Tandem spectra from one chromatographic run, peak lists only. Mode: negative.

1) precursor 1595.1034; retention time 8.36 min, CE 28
{"mz": [140.0116, 168.0431, 241.2182, 255.2331, 256.2366, 265.2166, 279.2331, 280.2361, 281.2489, 283.2427, 300.9503, 301.2178, 303.2334, 305.2497, 327.2339, 328.2377, 703.5370, 728.5237, 729.5275, 762.5096, 763.5093, 788.5326, 789.5322, 790.5408, 791.5432, 850.5635, 851.5629, 1595.0800],
 "RelativeIntensity": [7.3, 10.0, 25.2, 80.7, 12.8, 11.9, 88.6, 20.0, 32.8, 22.3, 12.0, 22.8, 21.4, 10.2, 41.5, 10.9, 10.2, 39.1, 25.7, 50.8, 49.3, 65.9, 57.9, 100.0, 32.3, 23.6, 25.4, 7.3]}

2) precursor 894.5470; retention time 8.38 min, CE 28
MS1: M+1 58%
{"mz": [68.9949, 78.9587, 87.0088, 89.0246, 112.9860, 140.0128, 152.9956, 255.2333, 283.2436, 300.9746, 303.2325, 327.2335, 762.5048, 780.5472, 894.5499],
 "RelativeIntensity": [33.3, 2.0, 3.1, 1.0, 100.0, 1.0, 1.7, 11.6, 2.0, 3.6, 2.5, 3.0, 1.5, 1.1, 13.4]}

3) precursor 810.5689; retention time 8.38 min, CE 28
{"mz": [59.0140, 78.9588, 96.9700, 152.9962, 153.9992, 255.2323, 257.2274, 279.2325, 283.2649, 284.2680, 285.2718, 300.9355, 300.9757, 301.2176, 302.2193, 303.2274, 391.2249, 401.9309, 419.2492, 466.3293, 723.4919, 743.4617, 744.0066, 750.5454, 751.5482],
 "RelativeIntensity": [6.9, 51.6, 10.5, 63.5, 9.4, 35.8, 14.6, 31.9, 67.7, 77.5, 27.0, 9.1, 40.8, 70.6, 9.9, 10.8, 8.8, 5.4, 7.0, 25.3, 26.5, 5.6, 6.2, 100.0, 10.3]}

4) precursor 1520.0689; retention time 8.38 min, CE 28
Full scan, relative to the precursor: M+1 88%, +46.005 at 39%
{"mz": [140.0118, 186.4617, 187.4822, 196.0374, 206.6813, 253.2170, 255.2335, 256.2346, 277.2177, 279.2333, 279.2628, 280.2364, 281.2490, 300.9528, 301.2164, 305.2486, 476.2782, 599.7562, 618.1807, 651.0190, 676.9931, 712.4893, 736.4834, 737.4949, 738.3586, 738.5088, 739.5186, 1520.0613],
 "RelativeIntensity": [5.7, 1.7, 2.0, 2.8, 1.7, 5.4, 10.4, 1.9, 29.5, 100.0, 1.9, 2.6, 18.1, 7.1, 2.6, 7.0, 2.6, 1.8, 1.9, 1.7, 1.7, 14.5, 2.9, 5.8, 4.1, 95.3, 9.6, 5.1]}

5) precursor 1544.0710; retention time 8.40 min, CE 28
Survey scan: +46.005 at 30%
{"mz": [140.0121, 155.7050, 168.0434, 177.1655, 196.0381, 212.8662, 229.1961, 254.0430, 255.2332, 256.2369, 279.2323, 281.2501, 283.2434, 284.2463, 300.9717, 327.2338, 328.2376, 439.1424, 452.2784, 453.2829, 703.5446, 762.3478, 762.5089, 763.3455, 763.5116, 764.5165],
 "RelativeIntensity": [7.4, 1.3, 3.2, 1.9, 6.0, 7.1, 3.5, 1.6, 63.3, 15.8, 2.5, 1.8, 16.3, 6.0, 4.2, 24.4, 9.1, 1.5, 6.0, 1.9, 7.1, 2.7, 100.0, 2.0, 95.7, 5.7]}

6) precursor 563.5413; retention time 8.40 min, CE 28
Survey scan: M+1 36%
{"mz": [53.0688, 120.9055, 146.0591, 224.1876, 233.8694, 300.9653, 391.1465, 563.5413],
 "RelativeIntensity": [3.0, 3.3, 3.4, 3.7, 3.3, 15.3, 3.3, 100.0]}

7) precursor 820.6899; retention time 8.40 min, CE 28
{"mz": [78.9586, 124.0623, 152.9966, 283.2643, 300.9573, 303.2336, 768.5533],
 "RelativeIntensity": [32.1, 21.4, 29.5, 99.1, 100.0, 51.5, 58.7]}

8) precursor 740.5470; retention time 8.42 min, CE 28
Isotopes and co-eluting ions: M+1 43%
{"mz": [72.0724, 78.9584, 152.9960, 171.0066, 241.2176, 241.2457, 242.2200, 278.2189, 279.2352, 287.2884, 288.2931, 289.2965, 300.9760, 469.2589, 740.5477],
 "RelativeIntensity": [1.0, 3.3, 8.1, 2.7, 36.3, 2.0, 1.8, 1.2, 1.7, 1.6, 100.0, 6.7, 3.5, 2.0, 41.3]}

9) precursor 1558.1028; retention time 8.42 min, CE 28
{"mz": [168.0430, 217.2640, 224.0697, 226.9891, 227.2016, 253.2175, 254.2212, 254.7195, 255.2330, 256.2372, 259.2430, 281.2498, 300.9611, 303.2334, 304.2364, 480.3094, 716.5245, 716.6699, 717.5222, 750.5026, 766.5405, 767.5364, 776.5421, 777.5433, 826.5612, 826.7421, 827.5641, 1498.0953],
 "RelativeIntensity": [5.5, 2.0, 7.1, 1.6, 3.9, 85.3, 3.0, 1.7, 100.0, 4.2, 4.8, 10.7, 2.3, 64.2, 3.2, 9.7, 50.1, 2.0, 5.1, 1.9, 64.2, 4.9, 49.1, 4.7, 52.9, 1.9, 5.7, 1.8]}

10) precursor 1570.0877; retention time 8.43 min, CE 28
{"mz": [140.0120, 177.1652, 196.0382, 197.3760, 229.1959, 230.1996, 249.1856, 255.2333, 256.2365, 281.2490, 282.2524, 283.2434, 284.2470, 300.9822, 327.2336, 328.2372, 452.2795, 478.2941, 479.2986, 762.5087, 763.5118, 763.6719, 764.5143, 788.5248, 789.5277, 790.5297],
 "RelativeIntensity": [9.6, 1.3, 7.2, 1.1, 4.6, 1.3, 1.7, 26.8, 5.5, 62.0, 14.5, 23.4, 6.6, 1.5, 37.1, 11.9, 3.3, 4.8, 2.0, 44.4, 39.1, 1.2, 1.9, 100.0, 92.6, 4.7]}

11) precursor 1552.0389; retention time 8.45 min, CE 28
{"mz": [140.0121, 196.0380, 229.1967, 249.1865, 255.2332, 256.2363, 279.2319, 281.2489, 282.2539, 283.2102, 283.2433, 300.9583, 327.2336, 328.2353, 452.2774, 478.2947, 762.5090, 762.6374, 763.5132, 788.5245, 788.6527, 789.5312],
 "RelativeIntensity": [7.3, 5.8, 4.6, 1.5, 38.5, 1.0, 1.2, 32.5, 1.5, 1.3, 19.6, 5.2, 33.4, 1.8, 3.6, 3.7, 100.0, 1.5, 10.9, 86.8, 1.2, 8.3]}

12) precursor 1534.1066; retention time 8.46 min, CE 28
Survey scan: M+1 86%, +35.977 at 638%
{"mz": [106.2598, 132.1016, 168.0439, 217.2643, 224.0681, 253.2174, 255.2030, 255.2332, 256.2365, 279.2332, 280.2346, 281.2483, 300.9737, 480.3155, 507.6100, 716.5244, 742.5410, 743.5417, 776.5443, 777.5433, 802.5634, 803.5702, 857.8453],
 "RelativeIntensity": [2.4, 2.8, 5.3, 4.6, 2.3, 74.3, 4.3, 69.7, 2.6, 100.0, 3.4, 5.9, 3.5, 2.8, 2.5, 49.7, 47.8, 3.4, 40.2, 3.5, 46.1, 3.2, 2.6]}

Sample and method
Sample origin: Mus musculus
Mass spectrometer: Thermo Q Exactive HF hybrid Orbitrap
Material: liver
Medium: standard chow diet
Study: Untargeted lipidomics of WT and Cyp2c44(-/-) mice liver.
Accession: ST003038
